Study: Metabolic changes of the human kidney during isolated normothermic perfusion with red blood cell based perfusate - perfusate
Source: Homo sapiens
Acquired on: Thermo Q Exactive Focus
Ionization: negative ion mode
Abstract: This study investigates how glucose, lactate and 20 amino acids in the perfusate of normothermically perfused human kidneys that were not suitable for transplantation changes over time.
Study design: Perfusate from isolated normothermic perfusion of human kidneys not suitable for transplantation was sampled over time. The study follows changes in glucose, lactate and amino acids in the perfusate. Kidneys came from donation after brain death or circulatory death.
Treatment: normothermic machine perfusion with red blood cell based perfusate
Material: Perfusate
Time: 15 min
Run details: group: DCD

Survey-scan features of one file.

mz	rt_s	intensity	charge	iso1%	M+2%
258.818	19	3.0e5	-	-	-
289.087	19	2.9e5	-	-	-
356.744	19	2.9e5	-	-	-
138.019	19	2.3e5	-	-	-
227.071	19	2.1e5	-	-	-
456.670	19	1.9e5	1	36	72
141.923	19	1.8e5	-	-	-
381.113	19	1.8e5	-	-	-
100.926	19	1.7e5	-	-	-
556.596	19	1.4e5	-	-	-
261.838	19	1.4e5	-	-	-
165.055	19	1.3e5	-	-	-
300.979	19	1.3e5	-	-	-
213.851	19	1.3e5	-	-	-
186.925	19	1.3e5	-	-	-
197.856	19	1.2e5	-	-	-
395.712	19	1.1e5	-	-	-
149.024	19	1.0e5	-	-	-
264.968	19	1.0e5	-	-	-
191.071	19	9.8e4	-	-	-
337.905	19	9.6e4	-	-	-
201.055	19	9.4e4	-	-	-
147.045	19	9.2e4	-	-	-
558.595	19	9.2e4	-	-	-
179.071	19	8.8e4	-	-	-
239.059	19	8.1e4	-	-	-
183.004	19	8.0e4	-	-	-
225.853	19	7.9e4	-	-	-
315.770	19	7.6e4	-	-	-
759.154	19	7.2e4	-	-	-
179.035	19	7.0e4	-	-	-
320.775	19	6.6e4	-	-	-
193.087	19	4.2e4	-	-	-
203.904	19	2.9e5	-	-	-
697.480	19	2.9e5	-	-	-
460.668	19	2.9e5	-	-	-
338.760	19	2.9e5	1	21	-
200.851	19	2.7e5	-	-	-
264.820	19	2.6e5	-	-	-
498.632	19	2.6e5	-	-	-
361.743	19	2.6e5	-	-	-
698.481	19	2.4e5	-	-	-
219.175	19	2.4e5	-	-	-
397.108	19	2.4e5	1	20	-
459.669	19	2.2e5	-	-	-
438.686	19	2.2e5	-	-	-
614.559	19	2.2e5	1	61	-
415.696	19	2.2e5	-	-	-
312.790	19	2.2e5	-	-	-
562.594	19	2.1e5	1	43	49
461.669	19	2.1e5	-	-	-
360.785	19	2.0e5	-	-	-
412.715	19	1.9e5	-	-	-
311.168	19	1.8e5	-	-	-
149.060	19	1.7e5	-	-	-
358.742	19	1.7e5	-	-	-
597.557	19	1.7e5	1	59	-
258.865	19	1.6e5	-	-	-
338.837	19	1.5e5	-	-	-
561.593	19	1.5e5	-	-	-
325.184	19	1.5e5	-	-	-
560.594	19	1.5e5	-	-	-
200.858	19	1.4e5	-	-	-
662.518	19	1.4e5	1	63	-
238.815	19	1.4e5	-	-	-
559.594	19	1.4e5	-	-	-
660.518	19	1.4e5	-	-	-
138.890	19	1.3e5	-	-	-
233.825	19	1.3e5	-	-	-
439.686	19	1.2e5	-	-	-
538.611	19	1.1e5	1	53	-
297.781	19	1.1e5	-	-	-
339.199	19	1.0e5	-	-	-
661.518	19	1.0e5	-	-	-
512.639	19	9.8e4	-	-	-
442.700	19	9.3e4	1	46	-
263.818	19	9.1e4	-	-	-
659.519	19	8.7e4	-	-	-
142.924	19	8.7e4	-	-	-
107.426	19	8.3e4	-	-	-
703.476	19	7.7e4	-	-	-
201.849	19	7.5e4	-	-	-
658.519	19	7.4e4	-	-	-
242.850	19	6.7e4	-	-	-
336.766	19	6.6e4	-	-	-
346.992	19	5.9e4	-	-	-
585.854	19	5.8e4	-	-	-
177.055	19	5.4e4	-	-	-
238.835	19	5.2e4	-	-	-
254.852	19	5.1e4	-	-	-
638.535	19	4.4e4	-	-	-
257.846	20	1.0e5	-	-	-
315.254	20	6.7e4	-	-	-
109.422	20	6.0e4	-	-	-
150.056	20	4.2e4	-	-	-
81.046	20	1.5e5	-	-	-
198.931	20	1.3e5	-	-	-
406.010	20	4.7e4	-	-	-
436.691	20	4.4e4	-	-	-
195.906	20	3.1e4	-	-	-
125.900	20	1.4e5	-	-	-
148.096	20	1.3e5	-	-	-
139.051	20	3.3e4	-	-	-
147.946	21	1.0e5	-	-	-
405.015	21	9.5e4	-	-	-
184.934	21	6.6e4	-	-	-
153.992	21	4.1e4	-	-	-
272.820	21	3.4e4	-	-	-
187.107	21	2.8e5	-	-	-
187.051	21	6.3e4	-	-	-
118.004	21	5.0e4	-	-	-
187.097	21	4.7e4	-	-	-
250.063	21	3.1e4	-	-	-
116.895	22	2.9e5	-	-	-
160.954	22	9.2e4	-	-	-
180.078	22	5.1e4	-	-	-
281.983	22	3.7e4	-	-	-
357.864	22	3.7e4	-	-	-
156.944	22	1.5e5	-	-	-
138.910	22	6.6e4	-	-	-
215.138	22	5.0e4	-	-	-
128.436	22	4.3e4	-	-	-
520.678	22	3.4e4	-	-	-
238.912	22	8.7e4	-	-	-
152.035	22	6.4e4	-	-	-
194.093	22	5.6e4	-	-	-
161.108	23	1.1e5	-	-	-
85.029	23	5.3e4	-	-	-
122.024	23	4.9e4	-	-	-
476.671	23	4.0e4	-	-	-
215.074	23	3.2e4	-	-	-
161.935	23	1.7e5	-	-	-
392.761	23	5.7e4	-	-	-
162.934	23	4.5e4	-	-	-
112.001	24	3.5e4	-	-	-
395.756	24	1.5e5	-	-	-
163.008	24	4.0e4	-	-	-
156.921	25	1.5e5	-	-	-
183.097	25	7.6e4	-	-	-
416.815	25	5.8e4	1	36	-
396.754	25	5.4e4	-	-	-
189.139	25	1.5e5	-	-	-
96.986	25	7.0e4	-	-	-
200.911	25	4.1e4	-	-	-
293.836	25	3.2e4	-	-	-
122.024	25	3.6e4	-	-	-
162.931	26	6.5e4	-	-	-
192.078	26	4.6e4	-	-	-
292.836	27	2.2e5	-	-	-
235.120	27	6.4e4	-	-	-
297.828	27	3.3e4	-	-	-
174.887	29	4.3e4	-	-	-
338.795	29	1.5e5	-	-	-
221.874	29	5.6e4	-	-	-
151.043	29	3.6e4	-	-	-
87.045	30	1.9e5	-	-	-
147.005	30	3.3e4	-	-	-
76.970	31	5.7e4	-	-	-
125.900	31	4.1e4	-	-	-
116.895	32	3.4e4	-	-	-
340.795	32	2.4e5	-	-	-
334.797	32	1.2e5	-	-	-
339.796	32	1.1e5	-	-	-
342.798	32	8.5e4	-	-	-
336.795	32	7.9e4	-	-	-
223.872	32	3.6e4	-	-	-
317.889	32	3.3e4	-	-	-
337.796	33	1.5e5	-	-	-
157.006	34	5.0e4	-	-	-
315.893	34	3.4e4	-	-	-
341.795	35	3.8e4	-	-	-
316.890	35	1.4e5	-	-	-
96.986	35	7.5e4	-	-	-
194.856	35	6.7e4	-	-	-
394.867	35	6.1e4	-	-	-
196.853	35	6.3e4	-	-	-
143.915	37	5.3e4	-	-	-
264.944	37	3.7e4	-	-	-
95.980	37	7.6e4	-	-	-
239.871	38	8.4e4	-	-	-
125.900	39	3.4e4	-	-	-
100.985	43	4.7e4	-	-	-
237.871	44	1.5e5	-	-	-
240.871	44	2.2e5	-	-	-
196.903	44	1.0e5	-	-	-
242.873	44	8.5e4	-	-	-
236.870	44	8.4e4	-	-	-
238.870	45	1.5e5	-	-	-
234.872	45	1.3e5	-	-	-
125.900	45	3.6e4	-	-	-
171.831	48	7.3e4	-	-	-
96.977	48	5.2e4	-	-	-
98.967	49	4.1e4	-	-	-
140.986	50	5.5e4	-	-	-
96.986	51	8.3e4	-	-	-
287.082	51	6.3e4	-	-	-
125.900	51	4.1e4	-	-	-
371.055	57	3.4e4	-	-	-
154.947	58	3.3e4	-	-	-
433.140	62	4.2e4	-	-	-
